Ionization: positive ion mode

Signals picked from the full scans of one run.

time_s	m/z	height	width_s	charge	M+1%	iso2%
915	884.967	6.4e1	6	1	70	-
915	543.362	5.2e1	6	-	-	-
915	643.450	5.2e1	6	-	-	-
915	117.959	4.9e1	36	-	-	-
915	272.614	4.5e1	7	-	-	-
916	608.260	1.5e2	8	-	-	-
916	677.352	1.5e2	7	-	-	-
916	789.936	1.3e2	3	1	65	26
916	115.963	1.1e2	41	-	-	-
916	410.191	1.1e2	8	-	-	-
916	820.460	9.8e1	9	-	-	-
916	597.288	9.8e1	5	-	-	-
916	517.374	9.3e1	5	1	41	-
916	849.519	7.8e1	6	-	-	-
916	810.395	7.1e1	5	-	-	-
916	879.534	6.3e1	8	-	-	-
916	1261.544	5.8e1	4	1	84	-
916	573.370	4.9e1	4	-	-	-
916	594.827	1.8e2	7	-	-	-
916	607.263	1.8e2	8	-	-	-
916	819.437	1.5e2	14	1	44	-
916	276.263	1.5e2	10	1	27	-
916	596.004	1.4e2	6	2	80	-
916	677.361	1.3e2	7	-	-	-
916	475.299	1.1e2	8	1	33	-
916	725.447	8.7e1	7	-	-	-
916	887.382	6.7e1	6	1	70	-
916	843.471	6.6e1	5	-	-	-
916	809.411	6.5e1	4	-	-	-
916	696.283	6.0e1	4	-	-	-
916	649.201	5.7e1	3	-	-	-
916	665.392	5.7e1	3	-	-	-
916	870.396	5.3e1	8	-	-	-
916	720.431	5.0e1	5	-	-	-
916	404.216	4.4e1	17	-	-	-
917	640.266	1.4e2	15	-	-	-
917	595.009	1.4e2	7	-	-	-
917	519.375	1.3e2	6	-	-	-
917	1213.527	1.3e2	7	1	91	45
917	789.926	1.3e2	7	-	-	-
917	699.405	1.1e2	9	-	-	-
917	883.495	9.1e1	5	-	-	-
917	541.383	6.8e1	4	-	-	-
917	1181.500	5.6e1	5	1	85	-
917	140.983	4.9e1	8	-	-	-
917	516.339	4.6e1	4	-	-	-
917	713.415	4.5e1	5	-	-	-
917	863.546	1.3e2	7	1	44	-
917	735.397	1.0e2	7	-	-	-
917	571.463	9.5e1	14	-	-	-
917	805.494	8.4e1	8	-	-	-
917	764.454	8.1e1	9	-	-	-
917	1185.527	7.7e1	6	1	79	-
917	349.124	6.4e1	7	-	-	-
917	731.378	6.3e1	6	-	-	-
917	629.263	5.2e1	7	-	-	-
917	634.416	5.1e1	5	-	-	-
917	1354.743	4.4e1	4	-	-	-
918	595.504	1.6e2	7	-	-	-
918	711.345	1.0e2	8	-	-	-
918	776.417	8.6e1	3	-	-	-
918	672.405	6.6e1	3	-	-	-
918	572.454	4.7e1	11	-	-	-
918	101.009	4.7e1	3	-	-	-
918	828.504	1.7e2	9	-	-	-
918	782.559	1.4e2	7	-	-	-
918	665.405	6.4e1	5	-	-	-
918	785.944	5.7e1	5	-	-	-
918	798.941	4.6e1	2	-	-	-
919	706.398	6.3e1	5	-	-	-
919	695.352	5.6e1	4	-	-	-
919	844.465	5.1e1	9	-	-	-
919	753.266	4.3e1	5	-	-	-
919	690.253	4.3e1	3	-	-	-
919	610.270	1.2e2	9	-	-	-
919	517.370	9.8e1	4	-	-	-
919	594.521	8.7e1	3	-	-	-
919	714.465	6.6e1	5	-	-	-
919	733.360	5.1e1	5	-	-	-
919	737.373	4.9e1	5	-	-	-
920	282.275	6.0e1	8	-	-	-
920	615.256	8.5e1	9	-	-	-
920	612.276	8.1e1	5	-	-	-
920	143.958	5.8e1	35	-	-	-
920	539.368	4.9e1	5	-	-	-
920	270.271	4.5e1	8	-	-	-
921	719.415	1.3e2	7	1	48	31
921	719.401	1.4e2	3	-	-	-
921	727.456	1.2e2	13	-	-	-
921	597.408	1.2e2	6	-	-	-
921	381.248	6.6e1	6	-	-	-
921	598.401	5.7e1	5	-	-	-
921	499.325	4.3e1	4	-	-	-
922	813.518	9.6e1	4	-	-	-
922	705.403	9.4e1	5	-	-	-
922	262.248	6.6e1	14	-	-	-
922	854.544	6.2e1	5	-	-	-
922	557.379	5.6e1	12	-	-	-
922	893.565	1.3e2	4	1	76	-
922	401.195	7.9e1	7	-	-	-
922	1000.613	6.3e1	8	-	-	-
922	1006.565	5.7e1	6	1	55	-
922	692.417	5.3e1	4	-	-	-
922	859.444	5.1e1	4	-	-	-
923	759.424	1.7e2	9	1	47	-
923	808.530	1.5e2	10	1	50	-
923	749.398	1.4e2	6	-	-	-
923	825.542	1.2e2	9	-	-	-
923	713.377	1.0e2	5	-	-	-
923	754.460	8.2e1	7	-	-	-
923	679.358	7.2e1	6	-	-	-
923	704.414	5.3e1	8	-	-	-
923	673.414	4.9e1	4	-	-	-
923	690.434	4.7e1	3	-	-	-
923	615.420	1.3e2	4	-	-	-
923	659.283	1.1e2	4	-	-	-
923	836.526	7.2e1	6	-	-	-
923	539.362	5.1e1	6	-	-	-
924	744.432	1.1e2	5	-	-	-
924	758.550	9.0e1	6	-	-	-
924	836.540	8.5e1	6	-	-	-
924	821.472	7.7e1	8	-	-	-
924	689.404	6.6e1	7	-	-	-
924	425.205	5.4e1	7	-	-	-
924	631.439	6.2e1	3	-	-	-
924	859.419	4.6e1	6	-	-	-
924	661.396	4.2e1	4	-	-	-
925	843.457	1.5e2	10	-	-	-
925	819.481	1.1e2	4	-	-	-
925	719.383	9.2e1	3	-	-	-
925	743.373	9.0e1	4	-	-	-
925	851.561	5.0e1	4	-	-	-
925	826.530	6.2e1	8	-	-	-
925	689.271	4.9e1	5	-	-	-
925	725.335	4.5e1	5	-	-	-
926	791.434	1.3e2	8	-	-	-
926	545.381	6.0e1	4	-	-	-
926	739.418	5.1e1	5	-	-	-
926	775.397	4.9e1	4	-	-	-
926	867.373	4.2e1	4	-	-	-
926	751.374	8.6e1	6	-	-	-
926	656.273	7.2e1	5	-	-	-
926	718.388	6.8e1	5	-	-	-
926	515.335	5.4e1	7	-	-	-
926	840.529	5.2e1	4	-	-	-
926	869.374	5.2e1	6	-	-	-
926	431.211	5.0e1	4	-	-	-
927	792.489	1.5e2	4	-	-	-
927	752.466	1.3e2	11	-	-	-
927	793.478	1.0e2	3	-	-	-
927	643.448	8.6e1	7	-	-	-
927	751.388	8.5e1	6	-	-	-
927	756.537	7.4e1	8	1	62	-
927	741.470	7.3e1	4	-	-	-
927	753.265	7.0e1	5	-	-	-
927	846.463	5.5e1	14	-	-	-
927	752.450	1.3e2	5	-	-	-
927	711.351	1.2e2	5	-	-	-
927	740.482	9.1e1	5	-	-	-
927	748.451	6.2e1	4	-	-	-
927	228.190	6.0e1	7	-	-	-
927	561.405	5.8e1	10	-	-	-
927	483.251	5.6e1	7	-	-	-
927	845.474	5.5e1	8	-	-	-
927	409.192	4.3e1	6	-	-	-
928	861.533	1.3e2	7	1	60	-
928	677.355	1.1e2	8	-	-	-
928	543.394	1.0e2	7	-	-	-
928	717.383	1.4e2	7	-	-	-
928	821.489	9.7e1	9	-	-	-
928	335.255	7.5e1	4	-	-	-
928	713.390	7.4e1	5	-	-	-
928	737.444	7.4e1	12	1	46	-
929	747.451	9.7e1	5	-	-	-
929	243.880	7.5e1	28	-	-	-
929	736.467	6.6e1	11	-	-	-
929	686.269	5.5e1	3	-	-	-
930	753.451	8.9e1	5	-	-	-
930	714.464	8.6e1	11	-	-	-
930	182.959	7.1e1	16	-	-	-
930	820.485	4.5e1	3	-	-	-
930	749.437	4.3e1	3	-	-	-
930	804.508	1.1e2	7	-	-	-
930	674.421	6.0e1	13	-	-	-
930	184.985	5.0e1	5	-	-	-
931	796.545	1.7e2	5	-	-	-
931	404.223	6.3e1	8	-	-	-
931	658.412	4.6e1	7	-	-	-
931	716.497	6.8e1	6	-	-	-
931	758.563	6.6e1	7	-	-	-
931	689.399	5.4e1	5	-	-	-
931	311.249	4.5e1	11	-	-	-
932	821.498	9.4e1	6	-	-	-
932	736.481	7.2e1	9	-	-	-
932	685.272	1.8e2	15	-	-	-
932	747.458	9.8e1	5	1	69	-
932	758.545	7.8e1	4	-	-	-
932	707.425	7.4e1	4	-	-	-
932	691.415	4.7e1	7	-	-	-
932	648.393	4.4e1	7	-	-	-
933	571.459	1.2e2	12	-	-	-
933	667.399	6.8e1	10	-	-	-
933	673.414	5.2e1	7	-	-	-
933	857.435	5.2e1	6	-	-	-
933	652.250	4.9e1	9	-	-	-
933	649.401	1.8e2	7	1	57	-
933	451.274	1.2e2	8	1	44	-
933	665.398	1.2e2	13	-	-	-
933	587.454	1.2e2	3	-	-	-
933	631.396	8.4e1	6	-	-	-
933	467.271	7.3e1	5	-	-	-
933	603.435	6.4e1	8	-	-	-
933	706.413	4.3e1	4	-	-	-
933	333.198	4.3e1	4	-	-	-
934	770.533	1.1e2	6	-	-	-
934	399.248	9.1e1	8	1	40	-
934	752.482	6.4e1	2	-	-	-
934	689.407	5.7e1	8	-	-	-
934	337.268	4.8e1	18	-	-	-
934	695.411	4.6e1	4	-	-	-
934	616.401	1.9e2	8	-	-	-
934	381.236	8.6e1	9	-	-	-
934	663.383	7.6e1	7	-	-	-
934	688.422	5.9e1	4	-	-	-
934	221.148	5.5e1	4	-	-	-
934	391.276	5.4e1	10	-	-	-
934	382.238	4.9e1	7	-	-	-
934	666.392	4.9e1	9	-	-	-
935	435.282	1.7e2	7	1	36	-
935	632.400	1.0e2	7	-	-	-
935	672.411	9.3e1	13	-	-	-
935	343.218	8.1e1	6	-	-	-
935	291.190	7.4e1	7	-	-	-
935	763.444	6.3e1	5	-	-	-
935	143.960	5.7e1	8	-	-	-
935	754.272	5.4e1	5	-	-	-
935	657.270	5.1e1	6	-	-	-
935	605.470	4.7e1	9	-	-	-
935	385.240	4.7e1	4	-	-	-
935	951.556	8.4e1	6	1	60	-
935	631.389	7.8e1	5	-	-	-
935	693.404	6.0e1	4	-	-	-
935	315.188	5.6e1	8	-	-	-
935	662.439	5.5e1	7	-	-	-
935	820.508	5.1e1	5	-	-	-
935	712.429	4.9e1	4	-	-	-
935	813.538	4.5e1	6	-	-	-
936	615.387	1.5e2	4	-	-	-
936	831.479	1.1e2	7	-	-	-
936	770.545	1.0e2	3	-	-	-
936	847.503	9.2e1	7	-	-	-
936	824.532	9.1e1	6	-	-	-
936	316.195	8.3e1	8	-	-	-
936	643.245	6.1e1	14	1	44	-
936	434.273	4.8e1	9	-	-	-
936	721.379	4.3e1	4	-	-	-
936	643.453	1.3e2	4	1	63	-
936	626.438	6.3e1	6	-	-	-
936	655.397	4.5e1	7	-	-	-
937	823.540	1.8e2	6	-	-	-
937	836.531	8.0e1	7	-	-	-
937	832.493	5.9e1	3	-	-	-
937	843.462	1.4e2	7	1	63	-
937	647.387	5.2e1	5	-	-	-
937	838.561	4.9e1	4	-	-	-
938	784.569	7.6e1	4	-	-	-
938	848.500	5.3e1	9	-	-	-
938	883.447	5.3e1	4	-	-	-
938	677.394	4.9e1	5	-	-	-
938	761.434	8.4e1	5	-	-	-
938	758.558	7.9e1	7	-	-	-
938	850.551	6.2e1	3	-	-	-
938	752.461	5.9e1	5	-	-	-
938	417.224	4.7e1	5	-	-	-
938	688.434	4.6e1	3	-	-	-
939	763.477	8.1e1	8	-	-	-
939	783.441	8.0e1	4	-	-	-
939	980.609	7.6e1	12	1	55	-
939	583.420	1.5e2	13	-	-	-
939	985.559	1.2e2	16	1	63	-
939	731.427	1.0e2	9	1	47	-
939	695.385	7.3e1	4	-	-	-
939	725.389	7.3e1	7	-	-	-
939	781.514	7.2e1	4	-	-	-
939	531.383	5.7e1	4	-	-	-
939	103.956	5.0e1	75	-	-	-
939	720.435	4.6e1	5	-	-	-
940	674.429	7.7e1	16	1	58	-
940	733.259	7.2e1	4	-	-	-
940	647.397	6.4e1	12	-	-	-
940	597.477	6.4e1	6	-	-	-
940	765.438	5.9e1	9	-	-	-
940	693.416	5.6e1	6	-	-	-
940	503.363	1.6e2	5	-	-	-
940	717.273	1.4e2	6	1	48	-
940	719.282	1.1e2	7	-	-	-
940	826.558	1.0e2	9	-	-	-
940	657.278	9.7e1	9	-	-	-
940	692.268	8.6e1	6	-	-	-
940	842.551	8.1e1	7	-	-	-
940	746.468	7.6e1	4	-	-	-
940	729.348	7.0e1	4	-	-	-
940	711.341	7.0e1	4	-	-	-
940	691.408	6.5e1	6	-	-	-
940	988.601	5.9e1	9	-	-	-
940	732.442	5.9e1	6	-	-	-
940	690.410	5.9e1	5	-	-	-
940	282.273	5.3e1	24	-	-	-
941	703.279	1.3e2	8	-	-	-
941	745.476	1.2e2	4	1	66	-
941	701.272	1.1e2	9	-	-	-
941	623.263	9.7e1	3	-	-	-
941	717.421	8.8e1	6	-	-	-
941	735.277	8.6e1	6	-	-	-
941	686.276	8.5e1	5	-	-	-
941	807.492	6.7e1	12	-	-	-
941	980.598	6.3e1	3	1	66	-
941	674.280	5.6e1	6	-	-	-
941	375.281	5.2e1	7	-	-	-
941	504.374	5.1e1	4	-	-	-
941	694.422	4.3e1	4	-	-	-
941	821.476	1.4e2	7	-	-	-
941	969.567	1.1e2	17	-	-	-
941	714.466	7.6e1	3	-	-	-
941	964.609	6.0e1	8	1	58	-
941	848.517	5.8e1	3	-	-	-
941	712.453	4.7e1	12	-	-	-
941	765.455	4.7e1	7	-	-	-
941	689.412	4.3e1	4	-	-	-
941	102.073	4.3e1	13	-	-	-
941	696.390	4.3e1	2	-	-	-
942	674.439	7.9e1	5	-	-	-
942	818.484	6.2e1	10	-	-	-
942	667.266	7.8e1	8	-	-	-
942	720.284	4.8e1	5	-	-	-
942	491.358	4.3e1	7	-	-	-
942	777.431	4.3e1	3	-	-	-
943	691.267	1.7e2	7	-	-	-
943	707.249	7.1e1	8	-	-	-
943	847.509	6.4e1	3	-	-	-
943	791.468	4.3e1	3	-	-	-
943	672.277	1.7e2	9	1	66	-
943	802.473	1.6e2	5	-	-	-
943	993.568	9.0e1	9	1	58	31
943	988.618	6.1e1	4	-	-	-
943	243.880	5.4e1	12	-	-	-
943	764.484	5.3e1	3	-	-	-
943	688.258	5.0e1	14	-	-	-
943	705.264	4.9e1	5	-	-	-
943	693.261	4.3e1	3	-	-	-
944	636.263	1.7e2	5	-	-	-
944	816.516	1.1e2	5	-	-	-
944	689.274	6.9e1	11	1	52	-
944	391.277	4.9e1	4	-	-	-
944	676.236	4.7e1	6	-	-	-
944	629.462	4.2e1	5	-	-	-
944	797.523	1.2e2	6	-	-	-
944	687.266	1.2e2	11	-	-	-
944	975.547	9.8e1	6	-	-	-
944	675.224	8.5e1	5	1	48	39
944	144.981	6.3e1	52	-	-	-
944	715.197	4.3e1	5	-	-	-
945	753.274	1.3e2	7	1	48	-
945	617.424	1.1e2	5	-	-	-
945	975.564	1.1e2	5	-	-	-
945	641.288	8.4e1	12	-	-	-
945	651.274	8.0e1	5	-	-	-
945	585.257	5.0e1	6	-	-	-
945	653.257	1.1e2	7	-	-	-
945	970.588	1.1e2	5	-	-	-
945	729.477	8.8e1	3	-	-	-
945	656.266	7.9e1	6	-	-	-
945	977.565	6.3e1	10	1	45	-
945	679.379	5.7e1	7	-	-	-
945	762.464	5.5e1	3	-	-	-
945	728.436	5.4e1	4	-	-	-
945	637.623	4.6e1	3	-	-	-
946	769.523	6.7e1	4	-	-	-
946	964.620	5.3e1	5	-	-	-
946	294.245	4.3e1	3	-	-	-
946	719.405	9.0e1	5	-	-	-
946	808.531	7.3e1	4	-	-	-
946	613.475	7.0e1	4	1	51	-
946	652.264	6.0e1	5	-	-	-
947	810.534	8.8e1	10	-	-	-
947	715.451	4.9e1	4	-	-	-
947	578.273	9.5e1	4	-	-	-
947	970.582	7.4e1	5	1	52	-
947	985.551	6.2e1	9	-	-	-
948	578.264	1.0e2	7	-	-	-
948	533.376	4.6e1	5	-	-	-
948	812.523	1.7e2	11	-	-	-
948	577.272	1.5e2	7	-	-	-
948	689.401	5.4e1	6	-	-	-
949	753.462	1.7e2	6	-	-	-
949	752.443	1.5e2	6	-	-	-
949	797.439	1.4e2	5	-	-	-
949	907.580	1.2e2	5	1	71	-
949	820.451	9.0e1	5	-	-	-
949	807.517	6.7e1	7	-	-	-
